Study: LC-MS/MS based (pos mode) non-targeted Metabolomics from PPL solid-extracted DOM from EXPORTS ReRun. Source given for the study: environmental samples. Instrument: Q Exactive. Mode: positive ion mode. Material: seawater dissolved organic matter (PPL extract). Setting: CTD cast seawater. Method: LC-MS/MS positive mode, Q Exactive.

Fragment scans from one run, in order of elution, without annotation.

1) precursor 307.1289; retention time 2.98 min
mz,intensity
124.0763,27
140.0706,39
173.0960,30
201.0905,32
215.1070,30
243.1025,32
261.1172,34
289.1143,37
289.1533,39
307.1268,100

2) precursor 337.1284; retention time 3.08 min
mz,intensity
74.0971,95
173.0965,74
189.0906,62
203.1061,60
218.0860,100
227.1076,74
231.1028,59
245.1156,67
273.1136,62
319.1265,87

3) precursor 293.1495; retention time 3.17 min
mz,intensity
138.0914,23
159.0800,24
173.0960,27
187.1111,18
201.0907,25
204.1370,26
229.0842,19
247.0972,19
275.1349,20
293.1482,100

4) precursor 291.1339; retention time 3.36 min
mz,intensity
124.0759,100
145.1011,7
157.1014,7
168.0654,8
218.1659,7
245.1288,91
246.1113,8
247.1456,8
273.1198,8
291.1324,52

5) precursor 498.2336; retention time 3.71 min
mz,intensity
57.0706,12
74.0971,100
218.0495,16
303.3434,4

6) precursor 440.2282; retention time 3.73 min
mz,intensity
57.0706,11
74.0970,100
219.7571,7
341.1384,3

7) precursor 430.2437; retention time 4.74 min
mz,intensity
57.0707,11
74.0970,100

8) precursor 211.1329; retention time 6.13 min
mz,intensity
71.0498,16
107.0854,6
111.0443,19
123.0806,100
125.0962,16
151.1118,15
153.0910,82
165.1273,12
193.1212,9
211.1319,83

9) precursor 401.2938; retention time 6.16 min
mz,intensity
57.0708,5
74.0970,100
109.0649,5
121.1017,4
171.1174,4
183.1629,10
218.8580,12
223.1107,4
303.3287,4
383.1457,4

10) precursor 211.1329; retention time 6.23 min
mz,intensity
71.0498,17
95.0858,12
111.0443,20
123.0807,100
125.0963,19
151.1121,39
153.0910,91
165.1272,17
193.1224,12
211.1304,77

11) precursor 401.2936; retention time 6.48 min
mz,intensity
74.0970,100
107.0859,4
147.1856,4
183.1619,11
221.1328,4
267.1409,4
281.1509,4
295.1329,4
295.1686,4
355.1508,4

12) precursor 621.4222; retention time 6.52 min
mz,intensity
57.0705,3
67.0003,3
74.0970,100
147.1858,10
183.1622,39
185.1598,8
219.8627,11

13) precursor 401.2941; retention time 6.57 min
mz,intensity
57.0706,4
74.0970,100
119.0858,4
183.1618,12
218.0061,9
218.0327,8
267.1379,5
337.1808,5
355.1901,5
365.1757,4

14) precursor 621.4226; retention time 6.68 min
mz,intensity
74.0970,100
75.1002,5
147.1850,10
183.1623,45
185.1587,12
218.2676,10
303.3380,4

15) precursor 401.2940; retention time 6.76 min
mz,intensity
57.0705,4
74.0970,100
145.1018,3
147.0806,4
147.1853,4
157.1000,3
161.0957,3
183.1626,11
211.1123,3

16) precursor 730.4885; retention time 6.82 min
mz,intensity
57.0708,4
73.1041,3
74.0970,100
147.1859,14
183.1622,79
185.1583,17
225.0712,3
241.0578,3
292.2261,5
303.3347,3

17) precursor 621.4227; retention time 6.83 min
mz,intensity
57.0705,3
74.0971,100
147.1855,7
183.1623,45
185.1595,11
218.0736,13
303.3301,4

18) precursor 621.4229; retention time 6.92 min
mz,intensity
74.0971,100
147.1855,9
183.1624,48
185.1592,14
219.8175,12
489.1092,3

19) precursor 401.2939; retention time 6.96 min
mz,intensity
57.0706,4
74.0970,100
107.0864,3
147.1856,4
157.1018,3
183.1623,12
187.1116,4
277.1589,3
303.3199,3

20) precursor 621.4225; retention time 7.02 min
mz,intensity
57.0706,3
74.0970,100
147.1853,8
183.1622,53
185.1588,12

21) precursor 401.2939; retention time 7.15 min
mz,intensity
57.0705,4
74.0970,100
81.0705,3
133.1010,3
147.1857,3
183.1624,10
218.0740,11

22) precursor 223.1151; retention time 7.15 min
mz,intensity
109.1018,14
121.1013,11
151.0577,23
157.1010,14
163.0578,100
172.1247,54
176.0661,19
177.0734,74
205.1045,13
223.1142,51

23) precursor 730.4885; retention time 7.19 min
mz,intensity
74.0970,100
147.1857,13
183.1622,97
185.1592,21
292.2270,8
294.2268,3
303.3362,5

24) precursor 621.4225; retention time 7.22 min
mz,intensity
74.0970,100
147.1854,7
183.1621,44
185.1594,9

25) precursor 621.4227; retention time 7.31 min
mz,intensity
74.0970,100
147.1859,11
183.1622,48
185.1593,10

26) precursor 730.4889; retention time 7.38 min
mz,intensity
74.0970,100
147.1858,13
183.1623,81
185.1592,14
292.2289,3
401.2919,3

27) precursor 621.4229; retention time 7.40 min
mz,intensity
74.0971,100
147.1855,7
183.1624,49
185.1595,11

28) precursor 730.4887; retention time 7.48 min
mz,intensity
74.0970,100
147.1857,12
183.1623,72
185.1591,16
217.8644,11
292.2269,4
403.2914,3

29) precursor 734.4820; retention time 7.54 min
mz,intensity
74.0970,100
118.1475,4
147.1853,11
183.1619,44
185.1593,41
256.2204,5
284.8249,4
298.8104,4
303.3387,6

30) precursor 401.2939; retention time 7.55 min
mz,intensity
57.0705,3
74.0970,100
147.1856,5
183.1626,13
218.2233,10
303.3303,3

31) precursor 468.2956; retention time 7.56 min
mz,intensity
57.0705,12
74.0970,100
218.0001,18
303.3258,4

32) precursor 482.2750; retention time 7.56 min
mz,intensity
57.0706,10
74.0970,100
219.1316,11

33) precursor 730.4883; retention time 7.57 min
mz,intensity
74.0970,100
147.1855,15
183.1623,86
185.1590,16
292.2287,5
403.2890,3

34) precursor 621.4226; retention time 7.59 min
mz,intensity
74.0970,100
147.1856,11
183.1622,50
185.1590,13
222.1159,4

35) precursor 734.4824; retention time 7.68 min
mz,intensity
74.0970,100
75.1002,6
147.1856,10
152.9921,5
183.1620,51
185.1595,40
431.2219,5
435.0824,5
610.8028,5

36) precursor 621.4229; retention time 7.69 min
mz,intensity
74.0970,100
147.1858,8
183.1623,52
185.1587,12
217.9974,12

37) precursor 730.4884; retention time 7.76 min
mz,intensity
74.0971,100
147.1857,13
183.1624,84
185.1596,14
217.9446,4
217.9709,8
292.2277,4

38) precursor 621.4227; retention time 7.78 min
mz,intensity
74.0970,100
147.1861,10
183.1624,42
185.1599,11
217.7716,10

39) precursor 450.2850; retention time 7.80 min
mz,intensity
57.0704,10
74.0970,100
218.1965,13

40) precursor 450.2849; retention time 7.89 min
mz,intensity
57.0706,12
74.0971,100
218.1289,15

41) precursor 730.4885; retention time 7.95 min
mz,intensity
74.0970,100
147.1857,10
183.1623,78
185.1591,17
292.2281,5
303.3199,4

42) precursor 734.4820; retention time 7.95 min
mz,intensity
74.0970,100
147.1855,12
183.1620,43
185.1592,38
219.9120,19
298.9707,4
303.3203,6
530.5535,4
563.4369,5
625.8879,5

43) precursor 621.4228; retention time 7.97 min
mz,intensity
74.0971,100
147.1859,9
183.1624,45
185.1594,14
218.2634,10

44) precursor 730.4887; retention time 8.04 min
mz,intensity
74.0970,100
147.1857,15
183.1624,93
185.1591,16
292.2267,5
303.3287,5
401.2941,3

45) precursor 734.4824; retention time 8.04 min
mz,intensity
65.9033,4
74.0971,100
75.1004,5
113.8627,5
147.1857,13
183.1622,47
184.1643,5
185.1595,37
204.2613,4
219.8446,17

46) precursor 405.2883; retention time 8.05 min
mz,intensity
74.0970,100
75.1005,7
79.0545,4
81.0700,4
95.0490,5
121.1005,5
185.1601,8
235.2629,4
240.7796,4
303.3174,4

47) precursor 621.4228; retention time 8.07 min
mz,intensity
74.0971,100
147.1852,9
183.1623,41
185.1586,11
217.9778,4
218.0035,6

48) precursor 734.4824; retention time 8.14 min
mz,intensity
74.0971,100
75.1005,4
147.1856,12
183.1623,49
185.1593,39
303.3222,6
376.0468,5
511.2479,4
561.4073,4
589.5726,4

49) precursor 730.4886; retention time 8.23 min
mz,intensity
74.0970,100
147.1854,15
183.1623,98
185.1592,20
292.2278,5
303.3131,4

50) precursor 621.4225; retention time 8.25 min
mz,intensity
74.0970,100
147.1855,9
183.1624,47
185.1595,13
220.8944,4
621.4179,26

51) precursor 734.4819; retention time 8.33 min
mz,intensity
57.0705,4
66.0654,3
74.0970,100
147.1853,6
183.1622,40
185.1596,41
276.7387,3
303.3093,5
303.3443,4

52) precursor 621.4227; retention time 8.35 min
mz,intensity
74.0970,100
147.1859,10
183.1623,50
185.1592,11
222.0946,4
621.4141,9

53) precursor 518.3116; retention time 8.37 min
mz,intensity
57.0706,10
74.0970,100
171.0367,4
220.1015,6
220.1268,10
381.3420,4

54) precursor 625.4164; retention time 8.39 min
mz,intensity
74.0970,100
75.1004,7
76.0905,5
84.0244,5
147.1867,6
183.1628,27
185.1592,28
303.3307,11
384.0593,6
447.1409,6

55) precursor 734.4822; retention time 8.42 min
mz,intensity
74.0971,100
88.8618,4
147.1850,11
183.1624,43
184.1673,5
185.1593,38
217.7809,27
440.0889,5

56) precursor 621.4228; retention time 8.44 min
mz,intensity
74.0971,100
147.1853,7
183.1623,48
185.1592,11
218.2471,8

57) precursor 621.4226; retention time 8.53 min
mz,intensity
74.0971,100
147.1856,10
183.1623,46
185.1595,12

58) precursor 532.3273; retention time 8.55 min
mz,intensity
57.0706,11
74.0970,100
418.9956,12

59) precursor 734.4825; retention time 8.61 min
mz,intensity
51.9701,3
57.0706,3
74.0970,100
147.1855,11
183.1621,44
185.1593,42
222.0915,7
279.0282,3
294.2251,5

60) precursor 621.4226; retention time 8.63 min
mz,intensity
74.0970,100
147.1856,9
183.1623,47
185.1592,11
218.0117,9

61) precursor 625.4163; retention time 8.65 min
mz,intensity
73.9112,4
74.0970,100
183.1617,16
185.1589,27
218.0817,22
218.1078,11
303.3405,7
342.2450,5
431.0772,5

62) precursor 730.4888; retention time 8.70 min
mz,intensity
74.0970,100
147.1858,16
183.1623,97
185.1592,19
292.2266,6
294.2247,4

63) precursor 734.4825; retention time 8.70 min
mz,intensity
66.0702,3
74.0970,100
147.1857,13
176.8477,4
183.1622,48
185.1592,39
223.8992,8
227.2747,4
294.2207,4
405.2842,5

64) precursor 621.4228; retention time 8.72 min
mz,intensity
74.0970,100
147.1857,9
183.1623,49
185.1591,11
220.9043,5

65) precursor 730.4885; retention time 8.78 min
mz,intensity
74.0970,100
147.1856,13
183.1624,91
185.1593,19
292.2263,4

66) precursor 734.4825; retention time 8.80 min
mz,intensity
61.0270,4
74.0970,100
75.8853,4
137.9832,4
147.1853,15
183.1622,47
185.1592,37
457.7024,4
469.1642,4
701.4232,5

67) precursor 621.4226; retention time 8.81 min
mz,intensity
74.0970,100
147.1858,10
183.1622,55
185.1594,15
218.0991,3
218.1243,7

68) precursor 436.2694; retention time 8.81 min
mz,intensity
57.0705,12
74.0970,100
145.0593,5
303.3354,6

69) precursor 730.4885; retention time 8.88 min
mz,intensity
74.0970,100
147.1857,14
183.1623,85
185.1592,17
218.2476,6
292.2260,4

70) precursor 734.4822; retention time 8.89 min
mz,intensity
57.0706,3
74.0970,100
147.1851,12
183.1623,50
185.1592,41
186.1641,3
218.2531,9
252.0732,4
294.2238,6
340.3154,4

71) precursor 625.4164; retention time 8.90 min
mz,intensity
74.0970,100
101.0615,5
147.1858,7
183.1623,24
185.1597,37
218.0092,11
218.0341,32
303.3247,10
393.0274,6
498.0125,7

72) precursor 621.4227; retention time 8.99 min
mz,intensity
74.0970,100
147.1854,10
183.1623,53
185.1596,13
303.3393,4

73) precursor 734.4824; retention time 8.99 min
mz,intensity
69.9915,4
74.0970,100
147.1854,10
183.1622,45
185.1593,36
216.9809,12
217.0077,22
294.2236,6
303.3180,6
589.6703,3

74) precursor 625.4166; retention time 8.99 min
mz,intensity
74.0971,100
92.8663,5
147.1844,8
159.9458,5
183.1617,20
185.1593,36
199.1271,5
307.2688,5
318.2963,6
525.8899,5

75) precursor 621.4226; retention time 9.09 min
mz,intensity
74.0970,100
147.1854,9
183.1623,47
185.1593,10

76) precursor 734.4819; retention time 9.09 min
mz,intensity
74.0970,100
147.1857,11
183.1623,41
184.1656,5
185.1591,40
294.2249,4
303.3317,4

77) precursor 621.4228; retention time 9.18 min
mz,intensity
74.0971,100
147.1853,9
183.1622,46
185.1591,11

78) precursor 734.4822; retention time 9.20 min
mz,intensity
74.0970,100
147.1856,9
183.1624,44
185.1592,42
406.6635,4

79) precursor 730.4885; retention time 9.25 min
mz,intensity
74.0970,100
147.1857,12
183.1622,80
185.1589,15
219.1566,5
292.2272,4

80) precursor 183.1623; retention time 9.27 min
mz,intensity
56.9429,13
72.9377,35
74.0970,59
90.9481,14
97.9692,10
105.0338,10
113.9639,100
131.9744,45
141.9587,15
159.9690,27

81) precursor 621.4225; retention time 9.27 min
mz,intensity
74.0970,100
147.1855,9
183.1623,52
185.1589,13

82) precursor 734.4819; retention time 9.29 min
mz,intensity
74.0970,100
75.1001,4
147.1855,8
183.1623,46
185.1590,40
222.8246,8
296.0972,4

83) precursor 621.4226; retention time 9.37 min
mz,intensity
74.0970,100
147.1857,11
183.1622,48
185.1597,11

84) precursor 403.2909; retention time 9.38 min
mz,intensity
57.0706,4
74.0970,100
147.1854,5
183.1624,8
185.1599,4
222.0725,4
283.2636,9
284.2663,28
375.1672,12
398.1837,6

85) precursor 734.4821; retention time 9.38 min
mz,intensity
59.0500,4
74.0970,100
84.8650,4
127.9030,4
147.1856,6
183.1620,47
184.1660,4
185.1592,41
294.2260,4
440.9595,4

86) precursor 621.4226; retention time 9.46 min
mz,intensity
74.0970,100
147.1859,8
183.1622,55
185.1592,11
221.0078,5

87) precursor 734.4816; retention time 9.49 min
mz,intensity
57.0706,5
67.9174,4
74.0971,100
134.8882,4
147.1856,13
183.1621,48
185.1591,48
216.7459,4
386.8218,4
520.2190,4

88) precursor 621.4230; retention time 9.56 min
mz,intensity
74.0970,100
147.1859,9
183.1624,43
185.1586,11

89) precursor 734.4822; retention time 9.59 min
mz,intensity
57.0706,3
70.9605,4
74.0971,100
147.1860,11
183.1619,47
184.1656,4
185.1595,47
294.2249,4
303.3315,5
550.6896,4

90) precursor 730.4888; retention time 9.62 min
mz,intensity
74.0970,100
147.1855,13
183.1623,91
185.1595,19
292.2266,3

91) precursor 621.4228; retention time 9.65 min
mz,intensity
74.0971,100
147.1856,9
183.1624,51
185.1594,13

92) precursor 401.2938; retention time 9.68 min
mz,intensity
57.0707,5
74.0970,100
147.1861,4
183.1618,14
218.0706,9
343.1295,11

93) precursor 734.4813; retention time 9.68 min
mz,intensity
57.0705,4
74.0970,100
147.1859,15
183.1622,51
184.1654,5
185.1586,42
362.0627,4

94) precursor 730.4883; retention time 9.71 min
mz,intensity
74.0970,100
147.1857,14
183.1624,85
185.1597,16
219.9769,6
292.2282,4
401.2927,3

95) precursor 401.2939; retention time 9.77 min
mz,intensity
74.0970,100
80.9481,6
183.1625,10
343.1309,23

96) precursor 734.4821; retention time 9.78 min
mz,intensity
57.0705,4
74.0970,100
75.1002,4
110.0310,4
147.1853,15
183.1620,48
184.1641,4
185.1593,49
224.9887,5
237.1775,3

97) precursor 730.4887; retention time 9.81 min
mz,intensity
74.0970,100
147.1855,15
183.1623,77
185.1594,14
217.9671,7
292.2287,6

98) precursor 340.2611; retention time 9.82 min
mz,intensity
57.0707,15
74.0970,100
98.9845,44
155.0469,4
222.8801,4
222.9032,8
308.1685,3

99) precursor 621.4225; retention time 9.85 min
mz,intensity
74.0970,100
147.1857,11
183.1622,49
185.1593,13
621.4181,21

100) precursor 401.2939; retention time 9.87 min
mz,intensity
74.0970,100
80.9482,6
147.1856,6
183.1622,11
343.1303,21
401.2881,8

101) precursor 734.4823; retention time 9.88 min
mz,intensity
57.0704,3
74.0971,100
75.1001,4
147.1855,10
183.1622,46
184.1666,3
185.1589,38
294.2257,4

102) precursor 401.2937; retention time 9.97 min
mz,intensity
57.0706,4
74.0970,100
80.9483,6
183.1624,12
217.9990,15
343.1308,19

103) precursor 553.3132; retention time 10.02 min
mz,intensity
74.0970,16
80.9485,7
264.7525,4
303.3228,7
495.3195,6
553.3193,100

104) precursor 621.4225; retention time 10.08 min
mz,intensity
74.0970,100
147.1858,10
183.1622,53
185.1594,14
222.0954,4

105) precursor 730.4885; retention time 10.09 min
mz,intensity
74.0970,100
147.1856,15
183.1622,84
185.1591,16
220.2743,4
292.2273,4
401.2922,3

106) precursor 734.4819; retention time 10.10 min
mz,intensity
74.0970,100
147.1858,13
183.1621,42
185.1590,47
215.8414,3

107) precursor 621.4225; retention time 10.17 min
mz,intensity
74.0970,100
147.1855,8
183.1623,46
185.1589,10

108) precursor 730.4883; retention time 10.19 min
mz,intensity
74.0970,100
147.1857,15
183.1622,100
185.1592,17
292.2283,5
294.2245,5
403.2902,3

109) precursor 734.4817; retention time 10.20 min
mz,intensity
74.0970,100
80.9484,3
147.1856,9
183.1624,39
184.1658,3
185.1590,41
294.2238,4

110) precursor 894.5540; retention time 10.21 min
mz,intensity
74.0971,85
147.1851,17
183.1622,100
185.1584,30
197.2315,6
292.2275,12
401.2910,17
403.2898,21
405.2891,6
561.5527,7

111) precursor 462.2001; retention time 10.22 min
mz,intensity
57.0706,10
74.0970,100
303.3127,3
303.3451,3
311.2067,3
329.2163,7

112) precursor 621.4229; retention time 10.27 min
mz,intensity
74.0970,100
147.1857,11
183.1624,54
185.1593,16
218.0494,6

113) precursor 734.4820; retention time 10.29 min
mz,intensity
74.0970,100
75.1004,3
80.9483,3
147.1857,13
183.1622,49
185.1591,42
217.0957,20
294.2256,7
303.3137,3
403.2894,3

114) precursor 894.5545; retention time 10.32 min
mz,intensity
74.0970,86
147.1855,14
183.1620,100
185.1590,35
232.0194,5
294.2266,5
303.3188,8
401.2922,17
403.2903,28

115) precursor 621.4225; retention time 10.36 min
mz,intensity
74.0970,100
147.1855,11
183.1622,51
185.1593,14
217.9132,4
217.9392,4

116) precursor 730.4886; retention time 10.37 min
mz,intensity
74.0970,100
147.1856,13
183.1623,86
185.1591,19
217.0280,4
217.0553,6
292.2289,5

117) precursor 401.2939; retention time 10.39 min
mz,intensity
74.0970,100
147.1858,4
183.1626,12
217.2294,13

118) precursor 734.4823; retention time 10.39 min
mz,intensity
57.0708,4
74.0970,100
80.9485,3
147.1852,11
183.1623,42
185.1593,42
219.1533,8
219.1793,5
294.2252,5
